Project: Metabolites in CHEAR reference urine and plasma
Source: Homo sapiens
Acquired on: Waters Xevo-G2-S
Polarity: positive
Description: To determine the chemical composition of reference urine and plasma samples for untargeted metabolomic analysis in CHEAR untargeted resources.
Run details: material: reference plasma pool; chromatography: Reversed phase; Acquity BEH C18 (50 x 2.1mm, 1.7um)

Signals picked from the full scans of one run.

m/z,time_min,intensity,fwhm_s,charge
277.953,0.69,7.6e2,7,-
286.946,0.71,8.7e2,14,-
391.985,0.71,6.1e2,9,-
287.938,0.71,4.1e2,9,-
327.022,0.76,1.4e3,19,-
287.949,0.76,6.7e2,23,-
553.896,0.76,4.7e2,10,-
408.931,0.76,3.9e2,3,-
277.962,0.78,7.0e2,5,-
155.978,0.78,4.2e2,5,-
388.982,0.79,8.1e2,18,-
325.019,0.79,6.2e2,8,-
279.107,0.79,3.9e2,5,-
385.951,0.81,5.2e2,12,-
329.018,0.81,4.9e2,22,-
275.947,0.83,2.3e4,12,1
276.163,0.83,8.8e2,4,-
388.946,0.83,7.5e2,9,-
112.022,0.84,1.7e5,15,1
112.158,0.84,3.9e4,9,-
386.962,0.84,1.2e4,9,-
96.045,0.84,4.0e3,12,1
284.952,0.84,2.0e3,23,-
324.011,0.84,1.4e3,12,-
388.959,0.84,1.3e3,9,-
206.966,0.84,8.6e2,4,-
327.004,0.84,5.7e2,11,-
221.021,0.86,7.2e3,10,-
387.966,0.86,5.6e3,6,-
277.949,0.88,1.1e3,5,-
327.013,0.88,8.5e2,10,1
329.022,0.88,6.4e2,10,-
143.212,0.89,5.7e2,7,-
391.972,0.91,6.1e2,7,-
214.986,0.93,4.9e2,7,-
286.953,0.93,4.5e2,9,-
144.066,1.00,2.7e3,16,-
279.102,1.00,4.8e2,9,-
116.055,1.02,6.3e2,16,-
118.088,1.05,4.6e2,19,-
142.046,1.12,7.2e2,25,-
279.097,1.15,6.0e2,8,-
158.076,1.29,3.9e2,5,-
144.219,1.34,4.0e2,3,-
214.986,1.38,5.1e2,12,-
145.073,1.39,4.0e2,13,-
135.063,1.41,5.1e2,13,-
117.058,1.48,6.3e2,22,-
89.035,1.50,4.6e2,6,-
162.095,1.51,6.5e2,32,-
158.074,1.55,5.1e2,6,-
145.075,1.58,4.7e2,10,-
214.987,1.58,4.0e2,26,-
118.087,1.60,4.0e2,18,-
158.070,1.69,4.3e2,18,-
135.068,1.77,4.0e2,13,-
117.064,1.82,4.2e2,11,-
161.024,1.84,8.5e2,7,-
162.092,1.86,6.2e2,5,-
166.029,1.87,5.7e2,8,-
158.079,2.03,5.5e2,16,-
377.071,2.05,4.7e2,10,-
160.087,2.06,1.2e6,20,1
160.250,2.06,6.5e5,15,1
143.061,2.06,5.9e5,9,1
160.412,2.06,3.4e5,11,-
143.214,2.06,2.9e5,7,-
160.192,2.06,2.0e5,11,1
160.540,2.06,1.8e5,9,-
160.377,2.06,1.8e5,9,-
160.705,2.06,1.6e5,9,-
160.574,2.06,1.2e5,9,-
143.368,2.06,1.1e5,6,-
160.866,2.06,1.0e5,7,-
134.061,2.06,7.0e4,7,1
161.028,2.06,3.8e4,7,-
142.053,2.06,3.6e4,7,-
143.489,2.06,2.2e4,5,-
116.050,2.06,1.4e4,9,-
143.645,2.06,1.2e4,4,-
144.221,2.06,9.7e3,6,-
143.798,2.06,3.7e3,4,-
117.057,2.06,2.8e3,8,1
375.086,2.06,2.2e3,11,-
161.359,2.06,1.6e3,7,-
377.085,2.06,5.7e2,9,-
114.035,2.06,4.7e2,7,-
157.076,2.08,1.9e3,7,-
89.039,2.08,1.9e3,8,1
381.087,2.08,6.0e2,7,-
130.066,2.08,4.3e2,7,-
145.083,2.08,3.9e2,7,-
160.358,2.10,7.8e3,9,-
158.074,2.11,7.7e2,14,-
162.085,2.11,6.3e2,17,-
322.142,2.20,1.6e3,4,-
166.033,2.24,5.3e4,4,1
146.065,2.24,4.5e2,7,-
227.109,2.25,5.7e2,8,-
205.116,2.27,1.4e5,5,1
202.098,2.27,9.8e4,6,1
205.300,2.27,2.9e4,4,-
202.280,2.27,1.4e4,5,-
227.099,2.27,1.3e3,9,-
187.105,2.27,7.5e2,5,1
231.134,2.27,7.3e2,10,-
184.086,2.29,5.4e2,8,-
188.098,2.32,6.0e2,8,-
188.083,2.34,4.2e3,5,1
221.024,2.36,7.0e2,12,-
118.088,2.36,6.8e2,17,-
173.073,2.42,6.3e2,6,-
221.019,2.42,4.7e2,11,-
194.120,2.44,4.4e2,28,-
254.087,2.53,7.4e2,3,-
140.003,2.53,4.1e2,44,-
214.989,2.53,3.9e2,18,-
186.102,2.55,9.4e2,9,1
221.029,2.55,4.1e2,8,-
232.108,2.58,1.3e5,5,1
232.303,2.58,2.6e4,4,-
144.063,2.58,1.3e3,5,-
144.072,2.58,1.3e3,8,-
186.107,2.58,1.1e3,7,-
214.101,2.58,9.9e2,6,-
214.089,2.58,3.9e2,7,-
257.110,2.60,4.4e2,12,-
130.161,2.63,4.0e2,6,-
279.098,2.65,1.3e3,36,-
202.096,2.65,5.3e2,6,-
118.090,2.66,8.0e2,7,-
214.985,2.68,4.5e2,9,-
231.102,2.68,4.2e2,8,-
246.124,2.70,2.3e4,5,1
230.092,2.70,1.0e4,6,1
246.326,2.70,1.3e3,6,-
170.071,2.70,5.8e2,7,-
252.075,2.70,4.4e2,6,-
173.081,2.73,4.8e2,5,-
172.087,2.75,1.8e4,5,1
144.069,2.75,4.2e3,6,1
200.027,2.75,4.0e2,5,-
279.093,2.77,9.8e2,22,-
118.082,2.77,3.9e2,12,-
216.114,2.86,9.3e3,4,-
273.132,2.87,6.5e2,3,-
184.045,2.92,1.2e3,8,-
138.037,2.96,4.8e2,6,-
279.098,2.97,9.9e2,27,-
118.086,3.02,8.8e2,33,-
180.050,3.04,6.9e2,9,-
198.106,3.06,6.6e2,6,-
216.114,3.08,4.3e3,6,-
288.092,3.11,5.2e2,4,-
186.103,3.18,4.6e4,5,-
144.069,3.18,4.5e3,5,1
117.059,3.18,3.8e2,6,-
285.134,3.27,4.9e2,11,-
221.020,3.30,4.4e2,6,-
260.159,3.32,1.0e3,6,-
194.119,3.32,6.3e2,6,-
276.144,3.33,5.9e2,6,-
279.091,3.37,9.3e2,6,-
279.109,3.38,4.5e2,8,-
146.061,3.42,1.3e4,7,1
323.153,3.44,1.1e3,7,-
143.065,3.44,5.0e2,7,-
432.282,3.46,9.8e2,5,-
432.262,3.46,3.8e2,4,-
302.168,3.49,8.7e3,5,-
299.145,3.49,1.7e3,7,-
230.094,3.51,9.1e3,7,-
231.090,3.51,4.7e2,5,-
230.082,3.52,2.9e3,6,-
200.118,3.56,7.2e4,5,1
144.069,3.56,3.6e3,7,1
117.057,3.56,4.7e2,4,-
183.093,3.56,4.5e2,5,-
170.071,3.59,3.8e3,6,-
143.065,3.61,7.4e2,5,-
118.087,3.64,1.0e3,38,-
143.058,3.64,7.6e2,5,-
279.080,3.66,5.0e2,12,-
476.284,3.69,4.0e2,6,-
476.320,3.69,3.9e2,7,-
181.078,3.71,1.5e4,4,1
230.130,3.71,2.0e3,9,-
242.128,3.75,1.1e3,4,-
291.132,3.75,9.1e2,5,-
291.118,3.77,8.1e2,6,-
221.024,3.80,6.1e2,6,-
390.247,3.87,4.4e2,6,-
390.253,3.94,4.4e2,7,-
139.995,3.94,3.8e2,12,-
296.166,3.99,4.9e2,6,-
273.188,3.99,4.6e2,6,-
200.107,4.00,6.4e2,6,-
221.022,4.02,6.2e2,13,-
200.120,4.04,2.0e3,9,1
279.094,4.04,1.2e3,24,-
198.104,4.06,1.7e3,7,-
144.067,4.06,7.0e2,9,-
390.260,4.06,4.2e2,8,-
184.088,4.08,2.4e3,4,1
390.233,4.08,5.6e2,6,-
140.002,4.08,4.7e2,6,-
184.076,4.08,4.5e2,6,-
273.171,4.09,9.9e3,6,-
274.170,4.09,6.8e2,8,-
194.114,4.11,4.1e2,11,-
118.082,4.13,4.7e2,18,-
194.117,4.21,4.5e2,7,-
221.019,4.23,7.3e2,10,-
329.197,4.26,2.1e4,4,-
190.061,4.28,4.2e2,4,-
189.049,4.30,1.4e4,5,-
390.233,4.31,3.9e2,11,-
186.082,4.31,3.9e2,7,-
186.069,4.33,2.8e3,4,-
279.109,4.33,5.3e2,7,-
390.250,4.35,8.3e2,25,-
279.082,4.37,4.7e2,11,-
214.134,4.45,1.5e3,6,-
279.097,4.47,1.1e3,8,-
205.118,4.52,1.0e3,5,-
221.024,4.52,7.7e2,14,-
139.992,4.52,3.9e2,9,-
187.088,4.54,2.1e3,3,-
307.175,4.55,6.7e2,6,-
160.077,4.55,5.9e2,10,-
244.344,4.60,1.8e4,3,-
244.144,4.62,1.0e5,4,1
257.103,4.64,3.9e2,7,-
279.097,4.66,9.7e2,7,-
194.115,4.68,5.4e2,8,-
233.079,4.69,3.2e4,4,-
149.061,4.69,1.1e4,4,1
118.065,4.69,5.8e2,6,-
338.133,4.69,5.1e2,4,-
246.108,4.69,4.0e2,5,-
337.123,4.71,1.8e3,10,-
194.122,4.71,5.4e2,11,-
145.080,4.73,5.7e2,4,-
279.137,4.74,1.6e3,7,-
221.023,4.74,8.0e2,16,-
319.116,4.76,4.0e2,9,-
353.079,4.78,6.0e2,5,-
601.165,4.80,1.0e3,3,-
292.128,4.80,4.1e2,7,-
214.134,4.81,2.0e5,4,1
214.322,4.81,5.7e4,4,-
144.069,4.81,6.4e3,5,-
145.076,4.81,4.8e3,7,-
143.064,4.81,1.1e3,7,-
143.054,4.81,7.9e2,6,-
186.069,4.81,6.9e2,4,-
258.107,4.81,4.0e2,6,-
215.127,4.83,1.2e3,6,-
443.240,4.83,6.9e2,4,-
117.062,4.83,5.8e2,5,-
146.060,4.83,5.0e2,7,-
313.201,4.85,1.8e4,5,-
280.107,4.85,4.3e2,6,-
351.113,4.86,1.2e4,3,-
279.094,4.86,2.7e3,9,-
233.082,4.86,1.5e3,13,-
118.085,4.86,9.5e2,7,-
212.120,4.86,4.9e2,14,-
212.084,4.86,4.3e2,8,-
217.077,4.90,2.2e5,3,-
350.129,4.90,4.8e4,4,1
239.062,4.90,4.0e3,5,-
203.062,4.91,8.6e4,4,1
140.003,4.91,6.3e2,16,-
278.108,5.00,2.1e5,3,-
278.323,5.00,6.9e4,3,-
239.063,5.02,5.6e4,5,-
194.113,5.02,3.9e2,9,-
118.080,5.04,3.9e2,9,-
287.128,5.05,1.2e4,4,-
257.123,5.05,5.0e2,9,-
221.033,5.05,4.4e2,8,-
221.022,5.07,1.0e3,10,-
257.113,5.07,9.9e2,14,-
257.093,5.07,4.2e2,10,-
212.119,5.09,9.6e3,3,-
143.068,5.10,3.8e2,7,-
430.282,5.16,1.1e3,9,-
309.088,5.19,6.0e3,6,1
314.186,5.22,1.3e4,6,-
279.109,5.22,6.8e2,8,-
212.087,5.22,5.1e2,5,-
117.059,5.24,7.9e2,4,-
315.196,5.24,6.3e2,7,-
212.072,5.24,3.8e2,5,-
228.149,5.26,2.0e5,5,1
228.343,5.26,6.2e4,4,-
144.070,5.26,5.0e3,5,-
145.076,5.27,3.3e3,8,-
160.094,5.27,1.1e3,5,-
337.106,5.27,5.5e2,10,-
257.108,5.27,4.3e2,9,-
258.146,5.30,7.1e2,6,-
139.991,5.30,4.4e2,7,-
310.178,5.31,9.6e2,9,-
194.117,5.31,6.8e2,37,-
360.125,5.33,1.7e4,4,-
273.100,5.33,2.6e3,5,-
309.083,5.36,1.3e3,8,-
295.086,5.36,9.3e2,5,-
221.022,5.38,8.0e2,11,-
233.071,5.38,3.9e2,8,-
325.111,5.40,8.4e4,4,1
144.067,5.40,1.5e3,6,-
143.062,5.40,1.2e3,21,-
301.144,5.41,7.3e4,4,-
301.367,5.41,9.0e3,4,-
393.209,5.41,7.5e2,5,-
130.066,5.41,4.5e2,6,-
226.129,5.43,6.8e2,8,-
140.000,5.43,4.9e2,33,-
262.134,5.45,2.4e4,4,-
145.072,5.45,4.5e2,9,-
163.080,5.46,5.6e2,6,-
257.104,5.48,1.0e3,10,-
310.190,5.50,3.0e3,7,-
498.305,5.50,9.8e2,6,-
465.171,5.51,4.0e3,3,-
261.111,5.53,1.1e4,5,-
163.077,5.53,1.4e3,9,-
118.087,5.53,8.0e2,8,-
257.119,5.53,6.0e2,8,-
586.379,5.55,1.3e4,3,1
631.394,5.57,6.9e2,7,-
275.088,5.58,1.4e5,5,1
149.060,5.58,1.0e5,3,1
275.301,5.58,3.3e4,3,-
630.404,5.58,1.5e4,4,-
118.066,5.58,3.0e3,5,-
631.378,5.58,9.7e2,8,-
123.044,5.58,4.8e2,4,-
674.429,5.60,8.3e3,5,-
87.045,5.60,5.8e2,4,-
262.137,5.60,4.0e2,5,-
224.122,5.62,4.2e2,7,-
280.103,5.64,7.8e2,12,-
118.082,5.64,4.8e2,7,-
476.196,5.64,4.5e2,5,-
290.092,5.66,8.1e4,4,-
257.109,5.66,2.0e4,6,-
160.088,5.71,2.4e3,12,-
278.083,5.71,1.6e3,5,-
143.060,5.71,7.5e2,9,-
118.087,5.71,5.9e2,6,-
221.019,5.71,4.3e2,17,-
337.103,5.72,9.4e2,19,-
272.183,5.72,5.5e2,6,-
273.779,5.77,9.3e2,7,-
279.091,5.79,1.2e7,6,-
279.306,5.79,7.3e6,6,-
279.520,5.79,4.5e6,6,-
279.915,5.79,4.1e6,6,-
280.099,5.79,3.9e6,6,-
279.469,5.79,3.2e6,6,-
280.316,5.79,3.1e6,6,-
279.687,5.79,2.9e6,6,-
280.530,5.79,2.4e6,6,-
280.738,5.79,2.0e6,6,-
279.734,5.79,2.0e6,6,-
279.236,5.79,1.6e6,6,-
280.945,5.79,1.6e6,6,-
281.153,5.79,1.1e6,6,-
279.707,5.79,1.0e6,7,-
280.142,5.79,9.6e5,6,-
281.358,5.79,8.6e5,6,-
281.565,5.79,6.3e5,6,-
219.056,5.79,5.9e5,5,1
281.775,5.79,4.7e5,6,-
281.985,5.79,3.4e5,5,-
219.247,5.79,3.0e5,5,-
282.193,5.79,2.0e5,5,-
282.404,5.79,9.2e4,4,-
219.436,5.79,8.4e4,3,-
304.087,5.79,5.4e4,4,1
152.062,5.79,4.5e4,6,-
183.036,5.79,4.3e4,4,-
170.028,5.79,2.2e4,5,-
282.613,5.79,1.9e4,4,-
201.047,5.79,1.4e4,4,-
153.069,5.79,7.7e3,5,-
171.036,5.79,6.2e3,5,-
192.082,5.79,4.2e3,5,-
157.021,5.79,2.4e3,4,-
150.047,5.79,2.3e3,4,-
154.078,5.79,2.1e3,7,-
169.067,5.79,1.4e3,5,-
273.759,5.79,9.4e2,8,1
563.218,5.79,8.8e2,8,-
278.145,5.79,8.3e2,6,-
217.040,5.79,8.1e2,6,-
